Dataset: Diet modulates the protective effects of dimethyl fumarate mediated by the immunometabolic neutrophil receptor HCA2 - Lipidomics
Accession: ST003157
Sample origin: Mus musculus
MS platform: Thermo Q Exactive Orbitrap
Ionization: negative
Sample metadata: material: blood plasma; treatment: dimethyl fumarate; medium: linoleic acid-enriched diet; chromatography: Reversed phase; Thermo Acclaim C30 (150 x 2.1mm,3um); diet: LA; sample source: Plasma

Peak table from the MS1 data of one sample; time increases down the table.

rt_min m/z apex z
1.19 1529.846 2.8e6 1
1.19 1485.820 2.8e6 1
1.19 1573.871 2.6e6 1
1.19 1617.897 2.5e6 1
1.19 1441.794 2.2e6 1
1.19 1662.928 1.9e6 -
1.19 1705.950 1.8e6 -
1.19 1353.742 1.6e6 -
1.32 269.087 2.1e6 -
1.40 398.101 2.6e6 1
1.40 335.047 2.6e6 -
1.40 351.012 2.3e6 1
1.40 298.978 1.5e6 -
1.40 357.029 1.4e6 -
1.45 291.083 8.5e6 1
1.45 329.030 7.5e6 1
1.45 313.065 3.7e6 1
1.55 315.127 2.6e6 1
1.58 407.280 2.1e6 1
1.58 329.233 1.8e6 1
1.62 329.046 2.5e6 -
1.65 343.994 9.5e6 1
1.80 484.268 3.8e6 1
1.97 265.148 2.4e6 1
2.03 377.270 1.4e6 1
2.21 325.184 1.2e6 1
2.27 311.168 1.9e6 1
2.32 512.299 1.9e7 1
2.32 619.288 1.2e7 1
2.32 562.315 3.7e6 1
2.32 452.278 3.7e6 1
2.32 502.293 1.3e6 1
2.46 538.314 2.7e7 1
2.46 612.330 2.4e7 1
2.46 552.309 1.7e7 1
2.46 478.293 7.0e6 1
2.46 1105.646 1.2e6 -
2.50 1081.646 2.8e6 1
2.50 1155.662 2.2e6 1
2.50 1057.646 1.7e6 1
2.50 656.318 1.4e6 -
2.56 588.330 1.3e8 1
2.56 528.309 7.0e7 1
2.56 1131.661 1.3e7 1
2.56 303.232 5.6e6 1
2.56 524.277 4.1e6 1
2.56 582.283 2.8e6 -
2.56 632.356 1.5e6 -
2.56 1674.994 1.3e6 -
2.60 1107.661 2.6e7 1
2.60 1626.991 6.2e6 1
2.60 1650.993 3.9e6 1
2.60 325.183 1.6e6 -
2.60 1175.647 1.5e6 1
2.60 1043.609 1.4e6 1
2.65 564.330 2.6e8 1
2.65 504.309 1.3e8 1
2.65 1083.661 4.4e7 1
2.65 500.277 1.7e7 1
2.65 279.232 8.6e6 1
2.65 1602.991 7.7e6 1
2.65 608.356 2.9e6 1
2.65 2146.313 2.1e6 1
2.65 2122.317 2.1e6 1
2.68 558.283 1.1e7 1
2.68 1019.610 3.5e6 1
2.68 1151.647 2.9e6 1
2.68 578.345 2.5e6 1
2.68 526.314 2.1e6 1
2.68 995.610 1.3e6 1
2.68 1670.982 1.3e6 1
2.68 1077.614 1.1e6 -
2.72 476.277 8.5e6 1
2.72 632.317 2.0e6 1
2.76 534.283 5.8e6 1
2.79 571.288 1.4e6 1
2.82 621.304 4.7e6 1
2.82 552.330 2.3e6 1
2.86 1059.662 1.3e6 -
2.90 590.346 4.9e7 1
2.90 530.324 3.2e7 1
2.90 614.346 1.6e7 1
2.90 305.248 2.4e6 1
2.90 1135.693 2.0e6 1
2.90 1110.677 1.5e6 -
2.90 1159.692 1.4e6 1
2.94 554.324 1.2e7 1
2.94 597.304 1.7e6 1
2.94 1153.664 1.3e6 1
3.00 339.199 1.4e6 1
3.06 526.293 2.0e6 -
3.10 540.330 3.5e8 1
3.10 480.309 1.2e8 1
3.10 1035.662 6.9e7 1
3.10 1530.992 1.5e7 1
3.10 1557.007 6.9e6 1
3.10 2026.319 4.6e6 -
3.10 255.233 4.5e6 1
3.10 1581.006 3.8e6 1
3.10 584.356 3.4e6 1
3.10 554.345 3.0e6 1
3.10 2052.334 2.8e6 1
3.10 1103.649 2.5e6 1
3.10 2077.335 1.6e6 1
3.10 1598.976 1.5e6 1
3.14 1085.677 1.4e7 1
3.14 608.317 2.1e6 1
3.18 1068.722 2.8e6 -
3.18 947.611 1.7e6 1
3.18 1607.021 1.5e6 1
3.22 1061.678 2.9e7 1
3.22 452.277 1.2e7 1
3.22 1111.693 4.9e6 1
3.22 616.361 1.4e6 -
3.22 1129.664 1.2e6 1
3.25 573.389 1.8e7 1
3.25 513.368 1.0e7 1
3.25 1094.737 6.7e6 1
3.25 510.282 6.7e6 1
3.25 1583.021 6.5e6 1
3.25 973.625 2.5e6 1
3.25 580.360 2.5e6 1
3.25 1616.082 2.4e6 1
3.25 2104.366 1.9e6 1
3.25 566.392 1.7e6 -
3.25 502.293 1.6e6 -
3.25 2626.697 1.2e6 -
3.25 288.292 1.1e6 -
3.25 560.298 1.1e6 -
3.29 566.345 3.0e8 1
3.29 506.324 1.6e8 1
3.29 1087.693 5.2e7 1
3.29 281.248 1.3e7 1
3.29 1609.037 1.1e7 1
3.29 2130.379 3.6e6 1
3.29 610.371 2.3e6 1
3.29 2198.361 1.3e6 1
3.29 556.317 1.2e6 -
3.33 1155.680 3.3e6 1
3.33 1677.026 1.8e6 1
3.36 478.293 9.8e6 1
3.36 485.337 7.4e6 1
3.36 536.298 5.1e6 1
3.36 543.342 4.5e6 1
3.36 634.333 2.7e6 1
3.36 999.641 2.1e6 1
3.36 1006.684 1.6e6 1
3.36 473.281 1.4e6 -
3.48 592.361 5.8e6 1
3.48 532.340 4.4e6 1
3.52 655.421 3.4e6 1
3.61 554.346 2.9e6 -
3.61 466.330 2.6e6 1
3.61 526.351 2.2e6 1
3.61 494.325 1.4e6 1
3.65 1229.331 1.1e6 1
3.70 660.168 3.4e6 1
3.70 570.172 2.3e6 1
3.70 492.346 1.3e6 1
3.70 602.162 1.2e6 1
3.75 599.320 1.1e7 1
3.87 704.337 1.2e6 1
3.93 1227.699 2.0e6 1
3.97 1159.712 6.2e6 1
3.97 636.349 3.7e6 1
3.97 1751.060 1.6e6 1
4.00 568.361 3.0e8 1
4.00 508.340 1.8e8 1
4.00 1091.725 5.7e7 1
4.00 1615.085 1.5e7 1
4.00 283.264 1.3e7 1
4.00 2138.442 5.1e6 1
4.00 1683.074 4.3e6 1
4.00 582.377 3.2e6 1
4.00 2206.429 2.6e6 1
4.00 2661.796 2.0e6 1
4.00 612.388 1.9e6 1
4.00 2729.777 1.2e6 1
4.05 538.314 1.4e7 1
4.05 594.377 6.2e6 1
4.05 534.356 5.1e6 1
4.05 1117.740 2.0e6 1
4.09 480.309 2.1e7 1
4.09 1003.673 3.5e6 1
4.09 1527.034 1.1e6 1
4.72 355.159 1.4e6 -
4.81 708.490 2.8e6 1
4.85 666.437 1.3e6 1
4.85 596.395 1.3e6 1
4.97 1314.718 1.4e6 1
5.00 550.282 1.6e6 1
5.03 465.304 1.3e8 1
5.03 953.598 8.0e6 1
5.03 533.292 5.4e6 1
5.03 931.617 3.9e6 1
5.03 1021.586 2.9e6 1
5.03 601.280 1.9e6 1
5.03 1441.890 1.8e6 1
5.03 1089.573 1.7e6 1
5.03 343.995 1.6e6 1
